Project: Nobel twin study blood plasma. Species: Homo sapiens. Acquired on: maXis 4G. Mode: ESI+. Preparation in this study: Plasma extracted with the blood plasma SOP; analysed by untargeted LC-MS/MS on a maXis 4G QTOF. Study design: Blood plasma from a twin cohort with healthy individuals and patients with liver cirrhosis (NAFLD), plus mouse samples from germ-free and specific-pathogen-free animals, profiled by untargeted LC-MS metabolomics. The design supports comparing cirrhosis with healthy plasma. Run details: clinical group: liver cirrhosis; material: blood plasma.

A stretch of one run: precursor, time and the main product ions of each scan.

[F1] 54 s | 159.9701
84.959,14
98.983,10
100.073,34
107.954,14
112.959,15
113.965,77
115.009,15
128.024,13
128.952,13
129.876,4
130.968,6
131.969,12
141.054,11
141.957,25
144.080,6
148.040,9
159.968,100

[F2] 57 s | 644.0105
218.073,9
225.022,11
245.915,9
258.980,7
266.909,7
294.946,12
356.023,4
356.375,10
359.247,12
398.010,11
481.129,6
488.069,19
494.975,8
509.561,14
515.013,6
555.003,8
644.011,100

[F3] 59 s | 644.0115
184.881,9
188.066,12
204.068,27
219.040,15
264.869,14
291.080,16
323.112,10
353.051,10
375.960,8
430.999,15
431.044,11
448.863,10
517.876,10
521.027,9
532.969,13
540.149,18
546.833,11
551.944,16
607.856,15
611.262,15
637.091,13
644.011,100

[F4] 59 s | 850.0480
165.942,3
227.928,4
228.913,8
245.936,6
247.930,5
299.916,3
451.947,3
563.967,3
583.982,5
808.002,100
809.010,14
850.045,28

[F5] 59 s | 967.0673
191.045,9
199.081,7
210.054,7
211.946,7
247.935,12
264.931,5
293.078,7
311.924,6
358.923,6
414.992,10
444.853,6
462.741,6
504.872,8
565.951,7
579.059,7
602.020,6
657.954,11
702.061,7
726.121,6
780.900,6
922.014,100
923.011,23

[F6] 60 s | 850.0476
134.994,3
212.927,4
245.938,3
299.928,6
337.945,4
543.972,4
675.978,7
677.979,4
807.999,100
809.000,13
850.053,14

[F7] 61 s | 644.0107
135.002,10
203.057,23
269.023,14
286.006,9
337.811,10
344.087,11
348.993,6
389.821,6
414.909,9
420.031,6
429.826,11
446.025,7
450.998,7
472.969,7
503.490,12
588.803,4
644.011,100

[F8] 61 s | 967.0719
123.064,9
203.051,11
229.919,9
272.151,9
339.908,7
412.984,7
433.934,7
499.002,7
530.107,6
545.926,7
563.971,7
570.929,10
654.812,8
672.569,8
689.535,8
752.267,12
778.028,8
789.968,7
808.109,7
922.014,100
922.087,7
923.047,13

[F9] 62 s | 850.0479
175.988,4
234.963,3
237.945,3
243.938,4
245.938,8
289.004,4
318.925,5
386.956,3
411.943,4
431.956,4
492.035,3
543.970,7
655.978,5
675.985,4
808.001,100
809.006,15
810.009,7
850.051,17

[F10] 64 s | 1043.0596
122.060,11
129.055,11
195.962,10
203.046,12
258.960,8
322.842,11
375.927,10
404.968,10
519.873,9
556.064,8
588.921,8
714.417,14
727.529,10
751.834,11
758.155,14
819.173,8
857.520,8
922.019,9
929.872,9
943.982,100
944.987,15
1006.009,14

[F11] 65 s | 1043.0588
122.058,24
148.072,8
210.052,10
216.969,7
218.972,10
301.078,12
384.111,9
477.503,11
516.132,9
531.396,8
577.021,8
677.996,11
679.313,8
687.888,8
753.498,9
761.917,14
785.130,9
923.023,11
943.913,11
943.996,100
944.985,38
946.002,10

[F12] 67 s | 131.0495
84.080,11
86.097,74
103.054,100
131.051,41

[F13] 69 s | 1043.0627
118.084,8
122.061,10
124.039,7
165.940,7
166.090,6
199.025,7
203.993,8
310.123,8
451.527,11
491.016,7
505.121,7
534.944,7
627.939,9
663.930,6
734.199,8
878.221,6
921.988,7
936.878,7
943.985,100
944.967,8
945.017,12
1005.998,14

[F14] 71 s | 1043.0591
122.063,23
123.061,9
123.091,10
218.974,6
268.998,8
466.885,9
510.940,10
539.951,8
641.859,7
668.968,8
670.003,7
677.981,11
780.357,8
787.982,8
807.791,7
810.911,7
833.905,12
873.025,7
901.012,10
943.985,100
944.999,9
946.002,10

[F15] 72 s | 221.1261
91.039,7
117.053,9
118.052,8
118.938,4
122.015,8
122.058,100
134.063,6
143.001,6
148.080,10
152.964,4
157.976,8
159.964,6
161.098,12
161.999,3
162.973,9
165.093,4
178.997,8
203.022,4
204.069,6
216.135,6
221.127,11

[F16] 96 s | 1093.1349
154.122,14
172.134,100
173.137,10

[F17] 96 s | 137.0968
76.930,6
93.071,6
95.085,6
119.079,5
137.099,100

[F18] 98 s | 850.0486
201.971,3
216.090,5
227.910,4
242.986,3
250.867,4
299.932,5
324.926,4
359.946,9
426.053,4
431.949,4
448.971,3
451.952,7
461.994,5
471.957,3
523.964,4
543.959,9
563.961,5
585.248,4
598.144,4
675.978,18
808.000,100
809.000,18

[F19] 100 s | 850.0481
175.035,7
227.927,11
236.956,5
245.935,4
248.917,4
249.902,3
391.940,4
397.968,3
431.946,4
452.954,4
484.000,3
485.894,3
543.977,5
635.990,6
656.005,5
675.975,10
684.168,3
808.000,100
809.007,19
810.039,5
850.041,18

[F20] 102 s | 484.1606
182.062,9
183.066,8
184.076,100
185.079,12
186.084,5
199.061,10
214.088,36
215.089,6
308.132,12
309.133,3
484.163,67

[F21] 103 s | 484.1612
167.076,8
171.072,3
183.069,5
184.076,85
185.080,11
186.080,3
199.063,21
214.085,27
215.082,3
308.132,13
309.132,3
484.162,100

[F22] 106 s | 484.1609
113.027,10
173.978,12
174.088,9
183.069,9
184.077,99
185.063,11
199.064,35
200.068,10
214.086,61
215.088,18
268.955,10
276.990,10
284.157,10
287.099,16
317.758,9
318.202,9
338.994,10
382.107,11
450.459,12
477.078,11
482.124,13
484.159,100

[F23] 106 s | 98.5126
77.999,36
82.996,50
87.006,90
96.012,100

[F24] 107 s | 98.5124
80.948,11
87.004,100
87.030,17
96.010,47

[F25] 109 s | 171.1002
97.065,2
111.058,1
113.022,1
125.983,3
130.005,1
135.079,2
147.876,2
152.105,8
153.108,2
154.123,3
162.003,2
165.002,2
166.998,2
171.100,100

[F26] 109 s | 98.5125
87.005,100
88.005,7
96.009,14

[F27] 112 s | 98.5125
78.000,14
87.004,100
88.019,15
96.009,36

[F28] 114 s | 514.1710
155.074,3
167.076,4
183.069,12
184.076,63
185.080,13
211.062,17
212.076,3
229.073,14
244.098,35
245.099,6
338.142,27
339.146,3
514.173,100

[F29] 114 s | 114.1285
97.992,23
114.127,100

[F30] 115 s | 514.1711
154.066,3
167.073,3
183.068,9
184.077,65
185.081,6
211.064,8
229.076,6
244.098,32
245.101,4
338.139,16
339.143,5
514.173,100

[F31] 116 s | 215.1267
125.985,10
128.988,7
135.093,12
142.122,11
143.001,12
143.994,11
162.021,8
172.107,9
174.994,9
180.138,7
190.983,9
196.921,8
199.098,5
200.242,5
201.892,5
215.127,100

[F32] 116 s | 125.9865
84.960,100
102.951,8
102.972,17
106.943,12
115.009,12
115.031,9

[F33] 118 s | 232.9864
84.959,24
102.946,10
131.980,9
153.029,28
158.026,9
159.057,5
162.967,13
163.023,17
174.994,11
175.070,11
190.962,8
191.015,10
207.030,10
231.023,7
232.986,100

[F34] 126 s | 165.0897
78.993,12
84.961,19
104.011,13
121.988,7
122.021,8
124.087,19
147.025,8
153.068,11
165.089,100

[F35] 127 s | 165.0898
84.958,14
119.088,13
122.019,12
125.064,13
132.003,10
147.030,15
165.087,100

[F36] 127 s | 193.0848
82.942,22
108.985,67
110.071,40
123.055,57
128.045,65
132.002,48
134.063,45
134.976,47
135.043,95
139.063,72
145.011,60
149.058,28
150.934,32
165.072,52
174.057,73
174.992,52
177.058,47
181.996,72
183.913,67
189.975,100

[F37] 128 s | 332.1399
95.087,11
116.106,11
160.969,10
169.079,17
191.058,35
204.071,23
205.080,16
216.059,11
223.062,10
231.060,10
231.099,11
240.114,11
243.057,19
245.109,13
256.079,14
259.095,13
265.092,10
288.160,51
291.008,14
314.132,45
317.118,14
332.145,100

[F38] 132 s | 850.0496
161.011,6
163.952,5
173.989,5
212.919,6
229.921,7
245.938,8
246.920,6
247.937,5
248.915,8
254.980,7
317.941,5
319.943,6
411.932,6
426.877,5
431.943,5
469.973,5
675.978,8
676.003,8
808.002,100
808.997,21
809.986,4
850.043,31

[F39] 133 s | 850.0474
164.959,7
211.946,5
212.918,6
227.938,5
230.908,4
230.934,5
245.937,6
251.018,4
263.098,4
268.997,4
460.985,4
538.706,4
563.959,6
565.967,4
566.951,4
635.979,6
675.986,13
794.451,4
807.857,5
808.004,100
809.003,21
850.057,28

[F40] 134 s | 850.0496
154.997,4
212.912,4
225.938,4
248.021,4
299.934,5
319.931,3
357.950,4
385.952,3
451.962,4
508.766,3
543.983,3
548.471,3
560.991,4
583.988,6
638.142,4
675.977,7
808.002,100
808.998,10
810.002,4
850.054,21

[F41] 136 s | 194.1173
106.029,12
118.923,11
133.026,9
135.044,17
153.000,8
158.969,9
164.872,6
170.966,10
179.102,9
186.960,10
194.116,100

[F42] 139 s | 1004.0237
96.921,12
292.810,11
295.111,11
309.007,13
349.113,17
434.773,11
445.458,12
446.878,16
519.998,12
553.264,12
557.924,12
635.038,10
645.947,11
659.420,11
697.866,10
817.444,10
840.155,11
922.004,25
943.828,10
943.988,100
945.021,44
946.368,14

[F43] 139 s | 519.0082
150.057,22
180.084,15
190.993,16
229.920,18
231.091,19
243.114,16
259.906,19
264.049,15
269.968,19
270.142,15
284.965,16
300.841,17
322.949,14
339.982,15
345.059,21
357.754,25
402.942,18
442.489,31
498.494,73
507.499,44
516.502,16
517.223,100

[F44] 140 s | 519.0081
144.990,15
173.083,13
224.945,14
228.907,17
248.972,20
250.168,13
287.145,14
327.058,13
328.907,14
396.838,13
415.016,15
430.079,14
433.938,13
434.510,13
442.988,16
445.091,16
451.488,15
463.870,30
498.491,100
507.496,42
510.620,15
517.231,46

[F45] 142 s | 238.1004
78.998,10
100.992,10
126.971,8
131.072,30
137.023,11
138.961,8
139.029,9
154.050,10
167.050,18
168.054,10
169.044,4
170.049,9
173.097,11
174.037,7
175.031,8
178.908,6
187.914,9
201.916,9
225.019,9
229.077,11
236.003,13
238.104,100

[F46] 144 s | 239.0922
115.036,6
121.965,4
131.053,7
138.098,4
152.106,6
157.973,9
170.961,6
175.110,6
187.113,10
188.927,5
190.998,6
192.961,6
194.997,8
195.098,6
199.073,6
200.912,6
215.032,7
215.053,4
217.032,5
219.863,7
223.132,6
239.092,100

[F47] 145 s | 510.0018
129.107,55
139.004,77
175.035,58
184.108,78
207.026,55
222.941,67
260.916,57
276.742,82
281.120,58
308.086,72
312.948,62
317.951,63
346.062,82
355.014,68
366.892,100
395.010,62
397.470,65
413.196,58
446.042,92
451.218,63
469.316,72
482.698,67

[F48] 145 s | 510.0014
130.045,51
151.109,75
164.109,54
180.078,63
191.066,81
234.043,64
239.091,53
250.904,83
261.106,47
263.095,49
290.003,54
310.020,88
313.079,64
331.063,64
333.135,56
370.991,51
377.042,68
389.004,58
412.054,56
425.933,85
488.939,75
505.515,100

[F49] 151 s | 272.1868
85.028,16
86.032,10
126.038,14
129.086,13
150.973,12
151.115,13
156.076,13
162.052,10
191.148,16
191.948,11
197.079,13
204.980,9
208.141,16
213.104,23
217.123,22
227.972,15
234.947,9
247.040,20
252.952,8
253.201,19
264.091,14
272.189,100

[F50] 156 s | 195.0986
117.037,20
118.000,16
118.902,19
127.062,30
135.114,16
136.100,22
138.066,12
148.062,32
167.093,12
177.118,9
178.123,25
179.126,18
183.031,27
195.102,100

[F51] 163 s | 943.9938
99.090,9
170.994,7
202.075,6
272.919,7
414.422,9
442.963,7
448.919,8
449.780,7
493.001,11
510.993,8
514.180,8
526.804,9
565.927,11
590.555,8
673.244,10
696.043,10
731.089,8
775.044,7
777.048,8
779.756,6
941.492,7
943.993,100

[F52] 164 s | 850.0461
175.995,4
228.910,4
245.946,4
246.917,3
299.927,3
317.945,3
352.945,4
359.943,3
419.980,4
431.948,4
655.987,3
675.990,5
695.980,5
725.982,3
808.002,100
809.009,18
850.044,13

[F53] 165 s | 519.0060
194.907,20
211.101,15
236.878,14
275.927,19
277.969,21
289.982,21
293.003,18
304.930,22
325.220,22
335.004,15
341.080,16
413.257,16
422.927,16
433.943,16
441.974,14
476.317,19
481.312,18
498.500,57
498.996,43
507.495,100
508.001,17
516.506,16

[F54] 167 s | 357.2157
85.086,4
99.046,10
101.018,4
123.120,22
127.020,5
130.069,6
140.142,4
143.095,12
145.049,14
156.111,4
159.067,23
169.106,4
184.134,5
202.109,17
216.123,62
217.124,7
232.936,5
250.155,90
291.198,7
291.689,6
337.905,4
357.214,100

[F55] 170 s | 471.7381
86.097,100
132.106,25
163.091,21
169.074,15
225.137,81
233.073,15
266.909,16
294.174,98
297.160,17
315.156,19
333.008,16
352.997,15
361.993,15
374.188,15
383.186,21
391.102,15
397.185,28
416.707,16
424.160,23
430.970,18
453.191,18
465.097,17

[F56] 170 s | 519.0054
95.011,37
127.087,15
166.030,24
168.980,18
181.041,16
193.069,17
250.039,19
250.907,21
270.122,19
277.073,16
301.119,21
344.913,20
395.967,15
451.708,21
475.255,19
487.180,19
498.497,100
507.404,21
507.495,27
507.997,29
508.521,19
516.512,19

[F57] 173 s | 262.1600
117.932,5
119.944,4
133.070,7
145.068,13
153.073,5
159.973,5
161.012,6
177.167,5
187.034,5
189.069,5
191.087,12
202.079,6
204.097,16
205.099,13
215.054,6
215.083,23
216.093,35
217.097,8
229.107,6
230.108,5
231.115,36
262.163,100

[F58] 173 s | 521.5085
127.085,10
144.986,12
169.106,10
181.023,9
211.093,9
222.067,9
245.065,12
277.921,9
296.960,9
299.930,10
315.164,9
320.995,13
340.926,10
442.488,13
485.513,10
498.494,43
499.490,9
507.496,100
507.993,12
508.655,10
516.997,12
519.012,14

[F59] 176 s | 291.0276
125.939,9
133.086,9
139.009,7
143.089,9
148.120,8
158.910,7
159.066,8
167.039,7
181.103,11
187.099,10
189.972,7
204.091,7
211.073,29
213.108,7
215.017,8
230.123,12
235.097,7
243.210,7
244.967,9
284.189,10
289.128,10
291.030,100

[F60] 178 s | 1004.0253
185.019,7
233.174,8
260.978,6
365.902,6
456.769,8
467.664,8
512.039,8
520.973,11
545.443,6
594.980,8
645.606,9
654.187,6
691.817,7
738.000,7
748.384,6
782.568,7
838.393,6
906.865,7
943.992,100
944.980,16
983.277,6
993.705,7

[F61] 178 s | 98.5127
77.999,100
82.999,32
87.004,91
90.949,36
92.020,44
96.010,59

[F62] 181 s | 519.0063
170.081,14
222.957,15
224.012,16
238.954,14
267.031,19
267.993,16
297.071,14
312.983,16
313.064,16
333.962,16
345.203,16
350.875,15
416.966,14
425.025,16
432.492,16
432.685,14
435.880,14
451.323,19
498.493,35
507.496,100
508.031,15
517.311,14

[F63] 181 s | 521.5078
95.009,12
175.990,19
185.913,12
187.143,13
202.995,15
229.918,20
248.920,11
279.991,14
303.190,15
304.092,11
308.992,12
325.056,17
330.100,12
340.131,11
342.919,12
377.112,15
385.125,11
432.843,13
498.495,81
507.501,100
507.911,15
508.000,44
